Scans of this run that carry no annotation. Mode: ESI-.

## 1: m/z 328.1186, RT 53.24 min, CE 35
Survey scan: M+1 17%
180.1132, 20
192.0841, 48
193.0559, 8
222.0884, 13
266.1590, 100
267.1518, 31
284.1268, 8
310.1219, 7
314.1617, 6

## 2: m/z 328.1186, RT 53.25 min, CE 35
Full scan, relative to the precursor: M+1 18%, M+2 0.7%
180.0215, 17
192.0123, 39
222.1370, 11
266.1655, 100
284.2023, 7
310.1808, 7

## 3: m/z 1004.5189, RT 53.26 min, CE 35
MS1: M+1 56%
438.4206, 35
439.4365, 32
606.4545, 59
607.4918, 100
608.4885, 30
704.4719, 41
837.5457, 78
838.6238, 31
987.5216, 35
988.5735, 28

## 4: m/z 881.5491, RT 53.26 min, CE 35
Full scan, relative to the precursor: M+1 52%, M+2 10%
471.4210, 13
523.4540, 18
669.4543, 14
706.5441, 20
732.5272, 66
733.5876, 28
750.5128, 100
751.5244, 48
822.8563, 40
863.6956, 16

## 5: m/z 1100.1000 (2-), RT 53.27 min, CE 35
1055.7123, 31
1077.7018, 100

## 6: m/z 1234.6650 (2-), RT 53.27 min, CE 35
1190.7996, 50
1212.5543, 100
1213.1648, 29

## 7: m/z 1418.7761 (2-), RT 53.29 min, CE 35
510.8563, 30
774.7635, 23
1004.8138, 31
1069.9203, 100
1288.8596, 24
1396.6855, 72
1398.9160, 44
1401.9280, 30
1945.9163, 20
1978.7415, 19

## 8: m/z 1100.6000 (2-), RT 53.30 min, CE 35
808.5558, 5
951.2469, 5
973.3213, 9
995.2484, 8
1047.3101, 5
1056.0493, 29
1056.7415, 12
1069.3501, 7
1077.9985, 100
1078.6382, 30

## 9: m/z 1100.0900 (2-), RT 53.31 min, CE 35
837.3510, 6
894.0076, 4
970.6361, 6
973.1581, 12
995.1844, 10
1055.8799, 29
1077.8910, 100

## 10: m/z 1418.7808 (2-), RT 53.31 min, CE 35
676.4164, 23
683.4786, 30
1040.1019, 40
1295.1848, 28
1397.2067, 100
1401.5435, 26
1591.7504, 20
1624.0344, 39
1976.4801, 18
1985.2362, 25

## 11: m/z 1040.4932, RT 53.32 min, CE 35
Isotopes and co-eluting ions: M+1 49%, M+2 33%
622.6771, 39
736.4326, 100
778.9606, 46
822.3046, 28
996.6953, 41
1010.3884, 12

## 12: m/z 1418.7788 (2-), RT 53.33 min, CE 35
462.0286, 14
708.2179, 35
1051.3955, 14
1165.7844, 28
1304.8750, 29
1321.7920, 18
1388.5491, 17
1396.6660, 100
1485.7506, 33
1697.2856, 35

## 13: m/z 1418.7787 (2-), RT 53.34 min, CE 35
1093.4843, 100
1140.6130, 27
1194.9414, 64
1238.8284, 34
1239.8600, 51
1279.3970, 56
1289.0931, 92
1295.8052, 40
1399.0754, 99
1614.7972, 38

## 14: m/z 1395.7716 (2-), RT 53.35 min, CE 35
816.4587, 14
1161.4294, 26
1203.6375, 19
1232.9165, 86
1281.6952, 15
1282.3215, 18
1374.9827, 100
1569.8524, 19
1570.7855, 14
1587.8409, 17

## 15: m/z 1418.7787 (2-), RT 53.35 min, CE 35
766.8256, 40
1050.8369, 39
1108.1259, 43
1173.8088, 78
1248.9355, 48
1283.8256, 49
1293.6479, 100
1294.5437, 87
1321.9418, 50
1387.5586, 62

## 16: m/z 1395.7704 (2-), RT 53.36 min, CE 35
816.4662, 21
1161.5830, 33
1203.5266, 27
1224.0615, 25
1224.9277, 27
1232.9910, 92
1233.7671, 29
1282.1727, 36
1374.7025, 35
1375.4553, 100

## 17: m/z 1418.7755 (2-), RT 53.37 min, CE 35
633.6265, 56
1053.5979, 74
1112.6276, 63
1227.6204, 53
1294.1525, 95
1304.3657, 83
1353.5038, 77
1360.5911, 71
1361.7748, 50
1481.7994, 100

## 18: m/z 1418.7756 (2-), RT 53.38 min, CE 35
725.1519, 48
876.8975, 66
1052.8856, 36
1091.6288, 36
1239.2192, 52
1297.8326, 51
1399.9438, 100
1554.6244, 30
1687.8575, 55
1920.9620, 29

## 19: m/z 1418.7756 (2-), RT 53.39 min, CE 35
941.6278, 74
1051.9059, 64
1091.6421, 88
1108.6370, 49
1152.5579, 65
1304.3190, 100
1346.6230, 61
1372.9630, 60
1396.1371, 81
1397.2540, 89

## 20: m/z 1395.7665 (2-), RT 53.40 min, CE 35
1118.9613, 16
1161.4100, 34
1203.5846, 26
1224.3215, 32
1232.9099, 79
1282.3337, 21
1337.5144, 20
1375.0536, 100
1569.8733, 20
1570.9233, 15

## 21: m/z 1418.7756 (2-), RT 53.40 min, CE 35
1257.6805, 31
1270.4868, 30
1285.1326, 54
1306.1715, 86
1312.8861, 57
1378.1497, 36
1397.7715, 55
1399.4760, 25
1405.1072, 100
1534.7882, 37

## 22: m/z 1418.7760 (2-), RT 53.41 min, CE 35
578.6066, 46
691.5405, 39
918.5663, 34
961.8234, 42
995.7894, 33
1051.8022, 38
1091.4816, 41
1108.7694, 35
1294.3660, 100
1344.7717, 33

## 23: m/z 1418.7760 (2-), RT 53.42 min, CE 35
1185.6721, 38
1241.5598, 64
1373.5669, 60
1375.5760, 47
1380.0385, 100
1384.0879, 34
1388.4109, 60
1399.5851, 43
1403.6143, 31
1548.2883, 42

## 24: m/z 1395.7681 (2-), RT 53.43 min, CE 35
1161.4050, 33
1203.5776, 22
1224.0985, 36
1232.6602, 40
1233.2916, 43
1282.0085, 36
1337.5527, 20
1375.0250, 100
1569.9373, 23
1588.0144, 17

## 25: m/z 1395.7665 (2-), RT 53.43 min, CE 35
1161.5887, 30
1203.6764, 17
1217.2126, 16
1224.0706, 18
1233.0327, 74
1233.7430, 27
1282.0635, 27
1337.9769, 20
1375.4316, 100
1570.7977, 18

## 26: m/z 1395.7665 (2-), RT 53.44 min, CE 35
816.5629, 17
1161.4237, 28
1203.6396, 20
1216.8087, 17
1232.6511, 56
1281.7703, 25
1337.1912, 15
1374.8270, 78
1569.8812, 25
1988.5514, 100

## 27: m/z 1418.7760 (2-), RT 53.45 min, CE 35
935.5625, 45
1224.5326, 50
1291.8864, 38
1297.6410, 100
1393.5564, 93
1397.9304, 48
1399.4784, 79
1401.7769, 39
1458.6210, 42
1972.5383, 49

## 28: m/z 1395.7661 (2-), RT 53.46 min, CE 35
1161.4639, 30
1203.6661, 25
1216.9493, 20
1224.9138, 20
1233.0148, 68
1233.7504, 22
1282.4441, 20
1337.5073, 23
1374.6620, 27
1375.4883, 100

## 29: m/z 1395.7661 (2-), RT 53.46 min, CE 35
816.4635, 16
1161.1830, 29
1203.4446, 31
1216.8618, 15
1224.2191, 21
1232.6755, 75
1281.7814, 25
1337.2081, 22
1374.8373, 100
1569.8522, 22

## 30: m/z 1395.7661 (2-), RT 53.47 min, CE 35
1162.2200, 22
1224.5129, 20
1225.2019, 23
1233.5110, 82
1234.2087, 17
1282.5603, 48
1338.1476, 30
1375.1714, 30
1375.9414, 100
1571.9457, 22

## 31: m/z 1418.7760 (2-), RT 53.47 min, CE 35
579.3375, 32
1191.7827, 35
1388.9552, 98
1390.1968, 75
1390.8192, 66
1394.1914, 100
1398.0469, 94
1399.4844, 52
1507.3931, 49
1951.8358, 77

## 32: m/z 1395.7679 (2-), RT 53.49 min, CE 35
816.4783, 16
1161.1808, 21
1203.5896, 23
1223.9650, 24
1232.8191, 69
1281.9089, 27
1337.2391, 15
1374.9009, 100
1569.8706, 17
1587.8959, 20

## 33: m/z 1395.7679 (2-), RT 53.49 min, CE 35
1161.4559, 23
1204.6384, 20
1233.0686, 64
1233.8208, 68
1282.4094, 51
1337.9937, 18
1375.1489, 47
1375.9857, 100
1569.8885, 18
1570.9672, 27

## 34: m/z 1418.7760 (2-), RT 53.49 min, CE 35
1091.0342, 22
1189.2241, 46
1306.2837, 20
1312.4421, 20
1366.0630, 100
1379.0437, 27
1389.3988, 23
1399.6852, 78
1622.7031, 33
1993.5538, 23

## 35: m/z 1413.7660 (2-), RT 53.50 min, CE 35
1121.3340, 18
1130.7222, 20
1180.2737, 30
1244.1245, 16
1279.6735, 41
1300.6440, 100
1334.7036, 28
1363.3545, 37
1393.7021, 23
1396.7603, 18

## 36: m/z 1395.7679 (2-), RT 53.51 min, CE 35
1119.5610, 20
1162.4556, 26
1204.5931, 16
1225.3330, 23
1233.5571, 57
1234.3599, 32
1283.0507, 27
1338.3733, 30
1375.9352, 100
1376.7302, 17

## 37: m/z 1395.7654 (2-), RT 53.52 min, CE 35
1161.5585, 31
1204.7396, 26
1224.5399, 33
1225.4830, 31
1233.0283, 58
1233.6547, 59
1282.1421, 32
1337.7456, 26
1375.1891, 96
1375.9326, 100

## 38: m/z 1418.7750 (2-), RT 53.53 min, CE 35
937.6677, 55
1306.5587, 69
1367.0529, 68
1372.4578, 71
1384.8362, 59
1386.6411, 59
1393.5884, 52
1398.5161, 81
1400.1393, 100
1405.4198, 55

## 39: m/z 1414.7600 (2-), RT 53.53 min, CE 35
721.3901, 19
1280.0072, 19
1300.5964, 100
1349.3864, 18
1356.6355, 56
1392.1179, 30
1392.7334, 26
1394.0581, 44
1396.4966, 22
1990.8900, 19

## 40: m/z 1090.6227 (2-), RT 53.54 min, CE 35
1046.8254, 41
1068.7472, 100

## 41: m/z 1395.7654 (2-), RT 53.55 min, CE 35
1119.4464, 21
1162.3282, 17
1224.4803, 16
1225.2007, 15
1233.4530, 60
1234.1670, 23
1283.0044, 33
1338.3433, 19
1375.9031, 100
1570.8779, 15

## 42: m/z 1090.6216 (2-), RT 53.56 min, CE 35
1046.7751, 35
1068.7369, 100

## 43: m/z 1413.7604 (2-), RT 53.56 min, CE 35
1171.9564, 38
1180.2437, 100
1235.9584, 88
1300.5481, 56
1370.2637, 46
1384.2991, 25
1393.7733, 31
1632.1285, 27
1638.3958, 49
1974.3293, 27

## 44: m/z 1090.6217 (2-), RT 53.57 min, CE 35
1046.7284, 37
1068.5813, 100
1946.3658, 10

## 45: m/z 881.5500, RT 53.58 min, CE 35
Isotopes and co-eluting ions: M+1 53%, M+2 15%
471.4281, 11
492.5371, 7
523.4601, 13
570.3719, 5
669.4604, 15
706.5032, 17
732.5151, 100
750.5263, 84

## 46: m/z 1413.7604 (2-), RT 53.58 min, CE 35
1037.8345, 39
1197.2625, 100
1267.0127, 26
1334.1814, 49
1348.7780, 26
1356.9307, 44
1370.7783, 14
1389.5579, 60
1391.8583, 42
1974.8035, 15

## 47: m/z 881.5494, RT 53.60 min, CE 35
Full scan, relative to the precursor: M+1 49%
471.3230, 11
492.4829, 7
523.4846, 10
570.5590, 4
669.4585, 14
706.6731, 18
732.5052, 100
750.5217, 75

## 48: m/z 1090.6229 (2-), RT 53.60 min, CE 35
1046.7832, 35
1068.7166, 100

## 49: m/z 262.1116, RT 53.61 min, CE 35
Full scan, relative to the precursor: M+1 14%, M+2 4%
85.0204, 4
148.0009, 15
170.0305, 61
171.1555, 11
214.0683, 100
218.0454, 51

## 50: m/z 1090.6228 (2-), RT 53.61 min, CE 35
1046.6780, 31
1068.5466, 100

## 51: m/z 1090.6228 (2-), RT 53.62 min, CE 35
1047.0546, 32
1069.0020, 100

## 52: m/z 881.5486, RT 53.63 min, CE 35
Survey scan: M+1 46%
471.4107, 12
492.4970, 7
523.4438, 14
570.5072, 5
620.4791, 4
669.4720, 11
706.6110, 17
732.5023, 100
750.4501, 81

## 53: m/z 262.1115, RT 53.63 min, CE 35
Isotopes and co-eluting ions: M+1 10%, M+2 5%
84.9812, 6
148.0384, 18
170.0477, 66
171.1213, 7
214.1726, 100
218.1034, 54

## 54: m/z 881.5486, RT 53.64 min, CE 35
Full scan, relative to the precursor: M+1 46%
471.3881, 12
523.4357, 14
669.5056, 14
670.4813, 8
706.5338, 16
707.5932, 8
732.4887, 100
733.5807, 52
750.5231, 94
751.5817, 38

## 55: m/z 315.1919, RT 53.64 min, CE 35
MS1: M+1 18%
130.0076, 100
166.0445, 18
184.0910, 56
199.2113, 7
243.2427, 9
271.3048, 16

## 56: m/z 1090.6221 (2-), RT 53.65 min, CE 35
1046.7053, 36
1059.5598, 9
1068.6932, 100

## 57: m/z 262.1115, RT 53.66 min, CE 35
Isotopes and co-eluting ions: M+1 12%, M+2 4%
84.8845, 6
148.0594, 16
170.0581, 62
171.0706, 10
214.0865, 100
218.1582, 49

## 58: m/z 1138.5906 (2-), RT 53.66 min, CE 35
454.3683, 23
838.1610, 24
902.2531, 21
1047.4875, 24
1056.3407, 27
1108.9639, 31
1120.9258, 100
1121.6287, 46
1804.8059, 48
1805.8341, 46

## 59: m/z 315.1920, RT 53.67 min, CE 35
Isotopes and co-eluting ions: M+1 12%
129.9985, 100
166.1217, 18
184.0737, 63
199.2008, 6
243.2216, 9
271.2780, 18

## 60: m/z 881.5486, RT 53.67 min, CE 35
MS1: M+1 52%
471.2987, 11
492.4507, 8
523.4359, 11
669.4716, 18
706.5572, 15
707.5602, 10
732.5275, 100
733.5263, 39
750.4776, 74
751.5953, 30

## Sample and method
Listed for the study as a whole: food metagenome, blank sample
Mass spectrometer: LTQ-FT (Thermo Fisher Scientific)
Run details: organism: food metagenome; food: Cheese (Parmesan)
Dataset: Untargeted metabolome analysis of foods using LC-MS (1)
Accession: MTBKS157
